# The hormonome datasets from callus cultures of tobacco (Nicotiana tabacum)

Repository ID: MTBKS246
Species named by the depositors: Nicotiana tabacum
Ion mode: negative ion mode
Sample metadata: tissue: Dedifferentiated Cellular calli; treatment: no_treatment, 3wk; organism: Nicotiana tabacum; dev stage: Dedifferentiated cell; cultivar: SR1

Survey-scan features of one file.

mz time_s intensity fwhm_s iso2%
174.122 592 4.2e3 6 -
178.978 592 4.8e4 18 -
179.014 596 4.9e4 14 -
179.046 600 1.8e3 5 -
179.056 600 8.6e3 32 -
174.122 603 6.7e2 4 -
179.035 604 2.2e5 9 -
179.048 607 5.4e4 6 -
179.083 611 1.4e3 7 -
179.010 613 1.1e4 51 -
179.002 613 7.2e3 5 -
179.119 617 1.2e4 5 -
174.097 619 1.8e3 6 -
179.027 620 6.6e2 3 -
179.046 621 1.6e3 3 -
173.987 623 8.4e3 5 -
174.122 624 6.6e3 6 -
179.072 626 3.7e4 8 -
174.028 633 1.4e3 7 -
179.088 636 2.8e5 7 -
174.085 638 5.3e4 7 -
174.110 641 1.7e3 6 -
179.119 642 1.2e3 6 -
174.056 643 1.9e4 6 -
179.108 645 2.6e3 9 -
179.066 649 5.4e2 3 -
179.046 654 1.7e3 20 -
174.041 656 1.9e3 25 -
179.062 658 1.1e3 4 -
174.110 659 1.9e3 4 -
179.060 663 1.8e3 2 -
174.056 664 1.1e4 21 -
174.020 665 3.2e3 26 -
179.063 665 2.0e3 9 -
179.046 666 2.0e3 7 -
174.085 666 2.5e4 8 -
179.060 667 1.6e3 5 -
179.087 667 7.2e2 2 -
173.995 669 7.9e2 2 -
178.978 669 2.8e4 24 -
174.077 670 3.9e3 7 -
179.014 671 2.0e4 24 -
174.122 673 1.3e4 11 -
179.071 673 3.8e5 6 -
179.062 677 1.1e3 4 -
178.972 681 7.5e2 2 -
174.056 682 5.8e3 9 -
179.035 683 8.4e5 7 -
174.077 684 8.9e2 2 -
179.046 687 2.2e3 4 -
179.108 687 1.8e3 5 -
179.056 688 6.9e3 28 -
263.041 691 2.2e3 11 -
269.077 691 1.3e5 3 -
269.103 694 7.1e4 6 -
269.140 696 1.2e5 14 -
263.056 697 1.8e4 6 -
269.123 700 1.2e3 8 -
263.140 700 9.9e2 4 -
269.049 702 7.6e3 6 -
263.092 703 2.6e4 9 -
263.104 703 5.2e3 12 -
269.088 704 5.6e3 11 -
269.115 705 1.5e3 7 -
263.041 706 2.1e3 5 -
269.249 706 1.6e3 6 -
269.151 707 2.3e3 4 -
263.069 707 2.4e3 9 -
269.077 708 3.5e3 5 -
263.140 708 1.9e3 8 -
263.035 710 3.5e3 26 -
269.249 715 1.9e3 5 -
269.139 717 1.9e5 8 -
263.113 719 4.6e3 8 -
269.049 720 3.6e3 4 -
263.056 720 1.1e4 8 -
269.077 722 1.1e5 4 -
263.035 723 1.9e3 3 -
263.150 724 1.0e4 14 -
269.167 724 5.4e3 4 -
263.069 725 2.1e3 17 -
269.093 727 2.6e4 5 -
263.129 729 1.3e5 5 -
263.140 730 4.2e3 5 -
269.103 732 2.2e5 10 -
263.092 732 2.5e4 13 -
269.088 733 5.3e3 11 -
263.076 733 5.5e4 7 -
263.041 736 2.2e3 2 -
269.176 737 1.6e4 5 -
269.123 737 3.2e3 7 -
263.150 740 9.5e5 5 -
269.059 742 2.3e3 5 -
269.093 743 5.4e4 4 -
262.976 744 3.2e3 19 -
269.159 745 5.1e3 5 -
269.046 746 4.7e3 6 -
263.104 747 9.5e3 7 -
263.069 747 1.7e3 6 -
263.140 749 2.0e3 8 -
269.150 750 8.2e3 4 -
269.059 751 2.2e3 3 -
269.067 752 2.1e3 8 -
263.069 752 1.8e3 4 -
269.123 753 1.2e3 4 -
269.115 754 2.0e3 6 -
269.006 754 1.0e3 2 -
263.035 755 1.8e3 4 -
269.159 755 1.4e3 5 -
263.093 756 3.4e4 7 -
263.077 758 4.1e4 6 -
269.078 760 2.5e3 6 -
269.150 762 6.4e3 8 -
263.069 762 4.0e3 6 -
269.059 762 2.2e3 8 -
269.103 766 8.0e4 6 -
263.035 766 1.8e3 10 -
263.069 770 1.2e3 2 -
269.068 772 1.9e3 16 -
263.129 773 2.9e4 4 -
263.139 773 5.9e3 4 -
269.176 774 1.4e4 10 -
263.077 776 4.1e4 5 -
269.130 778 6.7e4 4 -
263.165 779 1.4e4 4 -
263.069 780 1.9e3 10 -
269.140 781 2.5e5 6 -
269.166 784 1.1e6 5 -
263.114 785 6.1e3 3 -
263.129 787 9.4e5 5 -
269.175 788 1.6e4 7 -
269.025 788 3.1e3 9 -
263.025 790 2.1e3 3 -
269.140 791 2.1e5 5 -
263.069 791 2.1e3 4 -
263.105 792 5.4e3 13 -
263.069 792 1.3e3 5 -
263.035 794 2.8e3 6 -
263.165 795 2.1e3 6 -
262.976 796 1.3e3 2 -
268.999 797 4.5e4 5 -
269.103 799 4.1e4 7 -
269.249 800 1.8e3 4 -
269.006 801 1.4e3 2 -
263.035 803 1.7e3 4 -
269.114 803 1.0e4 12 -
269.077 803 2.5e3 4 -
269.159 804 6.5e3 6 -
269.176 805 1.8e4 7 -
263.069 806 1.8e3 12 -
262.976 806 8.7e2 3 -
269.123 808 9.0e2 2 -
263.035 809 9.9e2 5 -
269.006 809 1.5e3 3 -
268.999 812 2.2e4 6 -
269.082 812 3.3e3 10 -
269.122 814 1.2e3 4 -
269.067 814 2.3e3 6 -
269.151 815 1.9e3 5 -
263.100 816 1.1e3 3 -
269.249 818 1.2e3 3 -
269.114 820 1.4e4 10 -
263.105 821 5.7e3 6 -
263.069 822 3.2e3 8 -
269.168 822 9.7e2 3 -
269.005 822 1.3e3 5 -
262.988 823 1.1e4 6 -
269.249 824 1.4e3 3 -
269.129 824 1.3e3 3 -
263.077 824 6.7e4 5 -
268.998 826 2.2e3 7 -
269.082 826 1.5e3 2 -
263.096 826 5.8e4 5 -
269.249 828 1.5e3 5 -
263.140 830 1.6e3 14 -
269.082 832 1.9e4 5 -
263.035 837 1.4e3 8 -
263.069 837 1.3e3 2 -
269.046 837 2.1e3 3 -
269.140 839 1.1e6 5 -
263.096 839 3.2e4 4 -
263.150 839 2.7e4 5 -
263.106 839 7.2e3 5 -
269.059 840 2.5e3 3 -
269.067 841 2.0e3 4 -
268.999 844 8.9e3 6 -
269.067 845 1.4e3 2 -
269.077 845 2.2e3 3 -
263.070 845 1.2e3 2 -
263.086 849 1.3e3 3 -
263.069 852 1.0e3 2 -
269.067 853 1.9e3 12 -
269.176 857 6.0e4 7 -
269.017 861 1.6e3 5 -
269.088 862 1.1e4 76 -
269.082 862 1.4e3 3 -
263.041 863 2.5e3 7 -
263.069 864 1.5e3 9 -
263.006 865 1.9e4 6 -
269.006 868 1.5e3 4 -
263.140 868 4.1e3 4 -
263.069 868 1.3e3 3 -
268.999 869 2.1e3 9 -
263.105 869 2.8e3 9 -
209.046 871 8.9e3 149 -
214.080 872 7.8e2 3 -
208.940 873 2.3e3 4 -
214.063 874 1.4e3 4 -
209.057 877 1.5e3 15 -
214.117 877 1.2e5 5 -
208.985 877 1.6e3 14 -
214.080 878 1.1e3 7 -
214.145 881 3.2e5 6 -
209.082 883 2.3e4 11 -
214.088 883 2.8e3 7 -
214.036 883 9.6e2 2 -
214.063 890 1.4e3 9 -
209.057 891 1.2e3 6 -
209.014 891 1.1e3 3 -
209.155 892 1.6e3 12 -
214.036 892 6.1e2 3 -
209.005 893 6.1e3 149 -
209.067 894 1.1e4 147 -
209.102 894 1.4e4 6 -
209.061 896 1.9e3 2 -
214.109 897 1.8e4 8 -
208.985 899 2.0e3 14 -
209.057 899 1.6e3 5 -
209.082 905 3.0e4 11 -
209.057 909 1.7e3 10 -
214.117 910 6.3e4 6 -
214.149 911 1.0e6 6 -
209.014 912 1.1e3 3 -
209.119 914 3.7e5 6 -
214.003 916 1.8e3 7 -
214.072 916 1.0e3 2 -
209.102 917 8.0e2 3 -
209.014 918 2.0e3 7 -
208.985 918 1.6e3 4 -
209.056 918 1.5e3 5 -
214.109 919 1.2e3 3 -
209.155 920 2.5e3 9 -
214.146 921 7.3e3 5 -
214.109 922 1.3e3 12 -
214.051 922 9.6e2 2 -
208.985 922 1.8e3 11 -
214.088 924 1.1e5 6 -
214.150 926 3.1e4 7 -
209.021 927 8.2e2 5 -
209.057 928 2.1e3 8 -
214.003 930 2.1e3 6 -
208.985 936 1.3e3 8 -
209.101 937 8.7e2 5 -
209.014 938 1.0e3 4 -
214.003 938 1.8e3 25 -
214.072 939 1.0e3 4 -
209.014 941 1.1e3 3 -
214.109 941 1.3e3 9 -
214.063 942 1.4e3 18 -
214.036 942 1.2e3 5 -
214.088 945 1.4e3 5 -
209.013 946 1.4e3 3 -
214.036 949 1.0e3 3 -
209.155 949 1.3e3 4 -
214.072 950 1.1e3 5 -
209.013 951 1.4e3 3 -
214.150 952 1.1e3 3 -
209.096 953 1.5e4 4 -
209.102 955 5.1e5 7 -
209.013 958 8.5e2 2 -
214.072 959 1.0e3 5 -
214.088 960 1.1e3 6 -
214.182 960 1.0e3 6 -
214.003 960 1.6e3 6 -
214.063 962 1.7e3 17 -
209.013 963 1.1e3 2 -
209.095 964 9.6e3 4 -
214.088 966 1.1e3 5 -
209.073 966 2.5e4 6 -
214.109 967 2.0e3 14 -
209.101 968 8.8e5 6 -
209.082 968 3.0e5 6 -
214.072 969 1.2e3 11 -
214.019 970 9.5e2 3 -
209.093 971 3.5e3 2 -
214.080 972 1.1e3 5 -
214.088 973 1.0e3 2 -
209.020 975 1.1e3 4 -
209.013 975 1.3e3 5 -
209.155 977 1.4e3 8 -
214.036 978 7.8e2 4 -
208.985 978 1.6e3 13 -
209.013 981 1.4e3 3 -
214.109 981 1.3e3 4 -
214.153 982 1.6e3 11 -
209.020 983 9.8e2 3 -
214.088 987 2.6e3 11 -
208.940 987 3.5e3 21 -
209.021 988 1.0e3 5 -
209.155 989 2.8e3 13 -
214.145 989 1.3e4 9 -
214.063 992 1.6e3 6 -
214.036 993 9.1e2 5 -
214.088 995 9.6e2 2 -
209.009 995 5.3e3 149 -
214.117 996 5.3e3 12 -
208.985 996 2.0e3 5 -
214.109 997 1.6e3 9 -
209.021 997 1.2e3 8 -
209.014 997 1.1e3 2 -
214.072 999 1.4e3 4 -
209.014 1001 1.1e3 3 -
209.057 1003 2.0e3 13 -
214.003 1008 1.7e3 31 -
214.109 1009 1.1e3 3 -
209.021 1010 1.1e3 3 -
209.013 1011 1.4e3 4 -
214.036 1012 1.1e3 2 -
209.155 1012 1.7e3 6 -
214.153 1013 2.1e3 19 -
214.072 1018 1.1e3 5 -
214.063 1019 1.1e3 3 -
333.219 1021 2.3e3 4 -
331.071 1022 3.5e3 5 -
331.082 1024 1.3e3 3 -
331.148 1025 9.3e3 7 -
333.111 1028 3.1e3 6 -
331.177 1028 1.1e5 9 -
333.182 1030 3.6e3 12 -
333.150 1030 1.0e4 5 -
331.104 1030 4.0e3 12 -
331.140 1031 1.4e4 19 -
331.131 1035 8.0e3 19 -
331.250 1037 1.2e4 5 -
331.192 1037 2.0e3 6 -
333.111 1037 2.5e3 8 -
333.147 1038 9.7e3 7 -
331.148 1040 1.1e4 6 -
333.099 1040 2.1e3 5 -
331.259 1042 3.2e3 4 -
333.192 1044 7.7e4 6 -
331.157 1044 6.4e3 11 -
331.203 1046 1.6e4 8 -
333.031 1048 7.7e3 7 -
333.245 1051 1.5e4 6 -
331.240 1051 1.9e6 6 -
333.100 1052 1.7e3 5 -
333.182 1055 2.5e3 12 -
331.192 1055 2.1e3 9 -
333.229 1056 1.6e3 3 -
333.100 1057 3.1e3 4 -
333.147 1060 2.1e3 8 -
331.240 1061 6.7e5 6 -
333.110 1061 6.7e3 5 -
333.192 1063 6.4e4 6 -
331.149 1064 9.5e3 8 -
331.131 1065 2.5e3 21 -
333.147 1066 2.2e3 2 -
333.120 1066 3.3e3 17 -
333.182 1067 2.8e3 11 -
333.208 1067 1.5e3 4 -
333.147 1069 2.1e3 6 -
331.177 1074 9.5e4 19 -
331.203 1075 9.8e4 6 -
333.152 1079 9.9e3 6 -
333.168 1081 2.4e6 6 -
331.250 1081 1.8e4 8 -
331.167 1082 1.5e4 9 -
331.148 1084 5.1e3 2 -
331.148 1087 4.3e3 5 -
331.015 1090 2.3e3 6 -
333.111 1091 1.6e3 3 -
331.249 1091 1.5e4 7 -
333.100 1092 1.6e3 3 -
333.285 1093 1.9e3 2 -
333.075 1094 2.3e3 10 -
333.157 1096 5.7e3 19 -
331.154 1097 2.7e4 9 -
333.182 1097 3.6e3 4 -
331.177 1097 1.4e5 9 -
333.120 1098 2.4e3 3 -
331.131 1100 2.5e3 11 -
331.203 1101 1.0e4 7 -
333.120 1103 2.2e3 4 -
333.229 1104 4.6e3 14 -
331.192 1105 1.3e3 2 -
331.213 1107 4.2e4 6 -
333.192 1107 4.6e4 6 -
331.140 1109 8.6e3 8 -
331.167 1109 3.1e3 4 -
331.000 1109 1.3e4 89 -
322.203 1112 5.3e3 4 -
322.130 1112 2.0e3 9 -
322.151 1112 4.5e3 3 -
328.222 1114 5.1e5 6 -
328.185 1117 3.5e4 13 -
328.177 1122 3.2e3 9 -
322.143 1123 2.9e3 3 -
322.203 1124 1.2e3 3 -
322.239 1125 2.8e3 8 -
